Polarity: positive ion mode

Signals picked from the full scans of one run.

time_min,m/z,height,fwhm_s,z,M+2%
17.67,524.518,4.5e1,8,-,-
17.67,362.924,2.8e1,7,-,-
17.67,710.653,2.2e1,5,-,-
17.67,629.573,3.7e1,7,-,-
17.67,496.481,3.1e1,9,-,-
17.67,583.494,1.9e1,3,-,-
17.67,505.443,1.9e1,4,-,-
17.67,197.971,1.6e1,5,-,-
17.68,630.585,5.0e1,7,-,-
17.68,591.567,4.1e1,3,-,-
17.68,631.594,3.9e1,5,-,-
17.68,599.533,3.9e1,4,-,-
17.68,680.661,3.8e1,5,-,-
17.68,413.274,3.2e1,9,-,-
17.68,313.235,3.1e1,3,-,-
17.69,601.531,4.4e1,9,-,-
17.69,401.293,3.7e1,4,-,-
17.69,706.699,3.3e1,3,-,-
17.69,566.900,1.9e1,4,-,-
17.69,482.831,1.0e1,4,-,-
17.70,575.518,5.5e1,6,-,-
17.70,591.551,5.2e1,6,-,-
17.70,693.721,2.1e1,3,-,-
17.70,465.414,2.0e1,5,-,-
17.70,366.320,1.9e1,8,-,-
17.70,528.550,1.7e1,3,-,-
17.71,600.535,4.5e1,3,-,-
17.71,666.683,4.4e1,5,-,-
17.71,656.593,4.3e1,3,-,-
17.71,546.481,3.5e1,5,-,-
17.71,445.316,3.2e1,7,-,-
17.71,170.095,1.4e1,3,-,-
17.72,536.509,5.3e1,7,-,-
17.72,619.587,5.0e1,5,-,-
17.72,605.576,4.8e1,11,-,-
17.72,537.514,4.4e1,8,-,-
17.72,694.716,3.1e1,4,-,-
17.72,695.482,1.3e1,4,-,-
17.72,589.548,4.8e1,4,-,-
17.72,688.661,4.6e1,6,-,-
17.72,601.542,4.3e1,6,-,-
17.72,569.577,3.1e1,6,-,-
17.73,587.520,5.1e1,9,-,-
17.73,520.479,5.1e1,3,-,-
17.73,553.546,4.9e1,21,-,-
17.73,526.536,4.0e1,6,-,-
17.73,598.610,3.3e1,8,-,-
17.73,492.453,1.9e1,5,-,-
17.73,719.707,1.6e1,6,-,-
17.74,512.511,3.7e1,5,-,-
17.74,694.704,3.6e1,4,-,-
17.74,659.622,3.6e1,6,-,-
17.74,557.470,2.6e1,7,-,-
17.74,499.393,2.4e1,3,-,-
17.74,505.433,1.9e1,4,-,-
17.74,341.269,1.3e1,4,-,-
17.75,574.529,5.2e1,13,-,-
17.75,603.552,4.7e1,5,-,-
17.75,672.628,4.3e1,3,-,-
17.75,670.617,4.2e1,7,-,-
17.75,617.570,4.0e1,4,-,-
17.75,531.461,3.2e1,3,-,-
17.75,273.169,2.4e1,4,-,-
17.75,542.455,2.2e1,9,-,-
17.75,555.569,2.1e1,5,-,-
17.75,511.500,1.7e1,6,-,-
17.75,380.342,1.3e1,3,-,-
17.76,579.565,5.5e1,5,-,-
17.76,593.576,5.4e1,13,-,-
17.76,633.613,4.7e1,6,-,-
17.76,686.643,4.7e1,7,-,-
17.76,563.529,4.5e1,15,-,-
17.76,534.494,4.4e1,6,-,-
17.76,406.325,2.5e1,5,-,-
17.76,721.560,2.0e1,4,-,-
17.77,621.615,4.6e1,6,-,-
17.77,567.561,4.5e1,3,-,-
17.77,623.641,4.4e1,3,-,-
17.77,385.295,2.6e1,3,-,-
17.77,135.005,1.3e1,5,-,-
17.78,549.511,5.2e1,18,-,-
17.78,614.553,5.0e1,4,-,-
17.78,539.527,4.0e1,11,-,-
17.78,631.586,3.8e1,4,-,-
17.78,508.479,3.3e1,11,-,-
17.78,541.555,3.0e1,5,-,-
17.78,415.298,2.5e1,3,-,-
17.78,750.548,2.2e1,4,-,-
17.78,480.454,2.0e1,7,-,-
17.78,763.510,1.9e1,3,1,-
17.78,357.258,3.7e1,3,-,-
17.78,572.500,3.6e1,2,-,-
17.80,698.650,3.2e1,5,-,-
17.80,747.568,1.8e1,3,-,-
17.82,107.962,3.7e1,2,-,-
17.82,109.964,3.6e1,2,-,-
17.83,137.967,5.5e1,3,-,-
17.83,363.796,2.9e1,3,-,-
17.83,112.962,5.5e1,3,-,-
17.83,126.968,3.7e1,7,-,-
17.83,475.728,3.0e1,4,-,-
17.84,283.915,3.7e1,3,-,-
17.84,427.760,1.7e1,4,-,-
17.86,142.960,4.6e1,5,-,-
17.87,358.809,4.4e1,5,-,-
17.87,353.830,2.6e1,5,-,-
17.87,163.990,2.4e1,9,-,-
17.87,314.815,2.2e1,4,-,-
17.87,240.884,1.8e1,4,-,-
17.87,575.654,1.2e1,4,-,-
17.87,211.890,1.1e1,5,-,-
17.88,253.910,5.5e1,6,-,-
17.88,546.645,1.9e1,3,-,-
17.89,441.727,1.5e1,3,-,-
17.89,174.954,5.3e1,3,-,-
17.89,212.887,2.8e1,4,-,-
17.89,108.956,1.1e1,4,-,-
17.89,170.964,1.0e1,5,-,-
17.91,391.797,1.8e1,5,-,-
17.91,554.668,8.1e0,4,-,-
17.92,112.960,5.2e1,10,-,-
17.92,294.863,3.1e1,5,-,-
17.92,102.505,1.1e1,8,-,-
17.93,184.986,3.8e1,3,-,-
17.93,100.509,2.5e1,22,-,-
17.93,313.910,1.4e1,3,-,-
17.94,144.980,2.9e1,7,-,-
17.94,300.910,2.3e1,5,-,-
17.94,111.522,1.8e1,4,-,-
17.94,236.939,1.2e1,7,-,-
17.94,208.421,1.2e1,5,-,-
17.94,122.963,1.1e1,9,-,-
17.95,149.951,4.9e1,5,-,-
17.95,117.936,2.8e1,17,-,-
17.95,102.014,1.2e1,4,-,-
17.95,125.470,9.1e0,3,-,-
17.95,112.515,8.1e0,4,-,-
17.96,304.892,5.5e1,5,-,-
17.96,260.872,3.4e1,4,-,-
17.96,109.023,1.8e1,12,-,-
17.97,146.978,2.5e1,8,-,-
17.97,513.830,9.1e0,5,-,-
17.98,185.986,4.3e1,9,-,-
17.98,156.968,4.2e1,11,-,-
17.98,137.990,2.8e1,8,-,-
17.98,109.020,2.0e1,10,-,-
17.98,510.824,1.1e1,3,-,-
17.99,299.905,3.5e1,8,-,-
17.99,155.993,3.1e1,8,-,-
17.99,270.884,2.9e1,7,-,-
18.00,126.959,2.4e1,5,-,-
18.00,289.895,1.1e1,3,-,-
18.00,298.839,1.0e1,3,-,-
18.00,496.716,8.1e0,4,-,-
18.01,145.932,3.8e1,9,-,-
18.01,137.977,3.1e1,4,-,-
18.01,138.997,2.4e1,6,-,-
18.01,136.458,1.7e1,4,-,-
18.01,185.915,1.5e1,6,-,-
18.01,163.995,1.3e1,3,-,-
18.02,263.863,4.2e1,3,-,-
18.02,131.972,2.5e1,13,-,-
18.02,127.454,2.3e1,10,-,-
18.02,597.651,2.0e1,3,-,-
18.02,158.005,1.4e1,8,-,-
18.03,110.519,4.3e1,17,-,-
18.03,285.897,2.5e1,5,-,-
18.03,454.779,1.2e1,4,-,-
18.04,149.952,4.2e1,6,-,-
18.04,238.369,2.0e1,8,-,-
18.05,153.004,2.2e1,5,-,-
18.05,183.986,2.1e1,7,-,-
18.05,361.797,1.8e1,3,-,-
18.05,295.885,1.2e1,5,-,-
18.05,137.960,8.7e0,4,-,-
18.05,241.889,5.0e1,8,-,-
18.05,143.959,4.3e1,4,-,-
18.05,480.719,3.6e1,10,-,-
18.05,146.971,1.4e1,3,-,-
18.05,111.519,1.2e1,4,-,-
18.05,160.969,1.2e1,6,-,-
18.05,278.905,1.1e1,4,-,-
18.05,202.011,9.1e0,3,-,-
18.05,492.805,8.1e0,3,-,-
18.06,184.979,3.1e1,4,-,-
18.06,125.468,8.1e0,4,-,-
18.07,318.793,3.0e1,5,-,-
18.07,494.809,1.9e1,4,-,-
18.07,187.958,1.3e1,5,-,-
18.08,140.956,2.1e1,7,-,-
18.08,525.717,1.8e1,4,-,-
18.09,276.900,3.7e1,6,-,-
18.10,115.967,4.1e1,3,-,-
18.10,112.962,3.5e1,8,-,-
18.10,365.794,1.4e1,5,-,-
18.11,406.793,2.1e1,9,-,-
18.11,299.899,1.8e1,5,-,-
18.12,149.956,2.4e1,3,-,-
18.12,285.889,2.3e1,7,-,-
18.12,125.964,1.1e1,7,-,-
